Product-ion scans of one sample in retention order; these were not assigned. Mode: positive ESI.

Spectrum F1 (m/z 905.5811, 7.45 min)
(905.580,100)
(359.033,3)
(91.059,2)
(200.239,2)
(329.246,1)
(355.075,1)
(429.100,1)
(164.835,1)
(512.860,1)
(285.014,1)

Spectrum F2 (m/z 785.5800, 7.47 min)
(785.575,100)
(229.005,7)
(471.160,2)
(605.416,1)
(422.825,1)
(255.148,1)
(128.124,1)
(200.240,1)

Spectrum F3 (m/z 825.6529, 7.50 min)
(825.655,100)
(451.400,2)
(164.080,2)

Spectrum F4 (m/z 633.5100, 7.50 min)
(200.237,100)
(633.507,81)
(226.951,22)
(90.978,16)
(158.964,15)
(201.244,7)
(321.247,2)
(130.160,2)

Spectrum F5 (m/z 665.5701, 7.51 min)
(171.014,100)
(665.569,82)
(155.019,22)
(391.306,19)
(643.588,14)
(153.003,11)
(172.013,5)
(407.301,4)
(644.589,4)
(392.306,3)

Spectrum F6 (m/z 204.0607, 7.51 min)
(204.061,100)
(149.024,9)
(123.045,3)
(163.100,2)
(162.909,2)
(189.094,2)
(187.100,2)
(87.991,2)
(117.149,2)
(164.095,1)

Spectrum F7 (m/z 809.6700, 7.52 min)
(809.665,100)

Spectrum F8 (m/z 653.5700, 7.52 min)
(653.572,100)
(185.030,57)
(171.014,38)
(270.315,33)
(169.034,16)
(167.021,10)
(155.021,10)
(186.033,9)
(153.005,7)
(271.323,6)

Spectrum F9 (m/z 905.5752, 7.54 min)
(905.580,100)
(359.037,3)
(200.240,3)
(91.058,2)
(226.954,1)
(239.097,1)
(355.076,1)
(329.247,1)
(624.892,1)
(887.107,1)

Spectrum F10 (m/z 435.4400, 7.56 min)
(200.237,100)
(201.240,13)
(98.985,13)
(270.316,5)
(200.212,3)

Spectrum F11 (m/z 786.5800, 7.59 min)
(786.578,100)
(229.004,6)
(522.828,4)
(251.044,4)
(124.088,3)
(189.957,3)
(130.160,3)

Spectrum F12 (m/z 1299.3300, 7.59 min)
(91.058,100)
(357.075,44)
(299.067,41)
(355.076,40)
(167.058,39)
(361.033,36)
(356.078,35)
(359.034,33)
(285.014,32)
(301.066,31)

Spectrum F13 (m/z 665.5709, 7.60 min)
(171.014,100)
(665.569,87)
(155.019,22)
(391.305,21)
(643.588,18)
(153.003,11)
(644.586,4)
(172.014,4)
(407.300,4)
(392.309,3)

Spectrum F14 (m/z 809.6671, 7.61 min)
(809.665,100)
(229.004,1)
(769.690,1)
(247.015,1)
(658.556,1)
(542.366,1)
(158.966,1)
(276.869,1)

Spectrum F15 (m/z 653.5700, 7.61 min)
(653.571,100)
(185.030,59)
(270.315,37)
(171.014,36)
(169.035,14)
(167.019,12)
(271.319,11)
(186.033,8)
(155.021,7)
(153.005,6)

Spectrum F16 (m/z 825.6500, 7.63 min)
(825.655,100)
(342.215,3)
(537.935,2)
(554.351,2)

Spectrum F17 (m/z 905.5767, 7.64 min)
(905.580,100)
(226.954,2)
(329.246,1)
(299.065,1)
(359.035,1)
(91.059,1)
(225.045,1)
(355.073,1)
(200.239,1)
(355.311,1)

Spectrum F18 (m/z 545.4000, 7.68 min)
(200.237,100)
(270.315,17)
(201.241,15)
(242.284,5)
(216.922,4)
(80.948,3)
(271.318,2)

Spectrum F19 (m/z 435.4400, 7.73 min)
(200.237,100)
(201.240,14)
(270.315,10)
(271.318,2)

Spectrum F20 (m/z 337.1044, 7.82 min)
(296.150,100)
(337.104,78)
(149.071,54)
(290.877,22)
(213.113,19)
(292.874,15)
(272.872,15)
(274.864,14)
(246.888,10)
(314.860,8)

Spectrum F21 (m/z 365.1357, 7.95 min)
(365.135,100)
(90.978,48)
(338.849,18)
(84.961,16)
(343.883,13)
(220.937,9)
(315.889,7)
(220.907,6)
(248.908,6)
(320.833,6)

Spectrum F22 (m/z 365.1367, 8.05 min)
(365.136,100)
(90.978,42)
(343.888,9)
(220.937,8)
(84.961,7)
(325.876,7)
(325.838,6)
(137.896,5)
(184.847,5)
(133.937,4)

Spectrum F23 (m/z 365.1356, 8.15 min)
(365.135,100)
(90.977,45)
(343.885,8)
(155.139,5)
(146.095,5)
(309.844,5)
(84.961,5)
(167.823,4)
(302.855,4)
(235.035,4)

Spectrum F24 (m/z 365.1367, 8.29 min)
(365.136,100)
(90.977,37)
(341.240,7)
(347.134,7)
(220.937,5)

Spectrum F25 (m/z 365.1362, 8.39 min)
(365.136,100)
(90.978,28)
(223.099,7)
(96.862,6)
(80.031,4)
(75.011,4)

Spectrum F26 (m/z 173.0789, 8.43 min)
(173.079,100)
(149.940,58)
(150.014,29)
(148.977,23)
(151.938,19)
(90.904,19)
(131.930,18)
(122.019,15)
(109.102,11)
(149.963,11)

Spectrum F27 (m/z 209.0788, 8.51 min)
(203.938,100)
(200.918,75)
(192.105,43)
(185.928,40)
(186.968,39)
(209.081,26)
(149.060,23)
(84.960,22)
(151.041,19)
(190.937,18)

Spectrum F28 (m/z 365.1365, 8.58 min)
(365.136,100)
(90.978,18)
(91.928,6)
(307.143,5)
(231.949,5)
(105.847,4)

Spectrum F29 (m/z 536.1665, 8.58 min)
(299.061,100)
(167.055,34)
(300.063,23)
(91.059,14)
(281.055,11)
(301.064,11)
(359.034,11)
(149.047,10)
(223.066,10)
(344.982,10)

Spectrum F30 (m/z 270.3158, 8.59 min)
(270.315,100)
(84.960,24)
(192.911,22)
(248.900,17)
(266.911,13)
(210.921,13)
(238.916,9)
(174.903,9)
(186.224,9)
(220.908,9)

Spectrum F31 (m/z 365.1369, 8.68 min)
(365.135,100)
(90.978,21)
(343.886,7)
(310.849,6)
(134.936,6)
(86.051,5)
(97.102,5)
(115.838,5)

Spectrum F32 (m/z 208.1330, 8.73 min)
(203.938,100)
(208.136,96)
(184.969,95)
(149.060,89)
(186.965,36)
(185.928,31)
(174.985,22)
(84.960,19)
(192.105,17)
(177.057,12)

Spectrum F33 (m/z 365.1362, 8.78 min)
(365.136,100)
(90.978,22)
(122.836,5)
(314.780,5)
(140.071,4)

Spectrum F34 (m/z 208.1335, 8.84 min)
(184.969,100)
(203.938,96)
(149.060,80)
(208.136,68)
(186.965,42)
(84.961,30)
(185.928,29)
(174.987,24)
(192.102,22)
(143.999,16)

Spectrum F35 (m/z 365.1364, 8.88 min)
(365.135,100)
(90.978,22)
(140.069,6)
(264.857,6)
(175.009,5)
(76.050,4)

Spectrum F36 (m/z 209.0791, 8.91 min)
(203.938,100)
(200.922,74)
(186.968,55)
(149.060,54)
(192.105,42)
(209.082,41)
(185.928,33)
(190.937,32)
(84.961,29)
(177.057,18)

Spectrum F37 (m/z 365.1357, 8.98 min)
(365.136,100)
(90.978,21)
(343.887,6)
(140.069,6)
(315.893,6)
(293.048,5)
(293.218,5)
(220.938,5)

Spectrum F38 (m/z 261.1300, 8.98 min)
(261.130,100)
(84.960,24)
(238.930,18)
(256.940,15)
(237.912,14)
(256.886,10)
(149.025,9)
(234.067,4)
(120.082,4)
(205.125,3)

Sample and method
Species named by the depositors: Homo sapiens
Mass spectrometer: Q Exactive
Preparation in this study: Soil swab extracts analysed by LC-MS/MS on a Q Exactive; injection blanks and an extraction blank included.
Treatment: corpse decomposition
Time: 18 days since placement
Material: soil beneath corpse left hip
Health: post rupture
Setting: pine forest
Project: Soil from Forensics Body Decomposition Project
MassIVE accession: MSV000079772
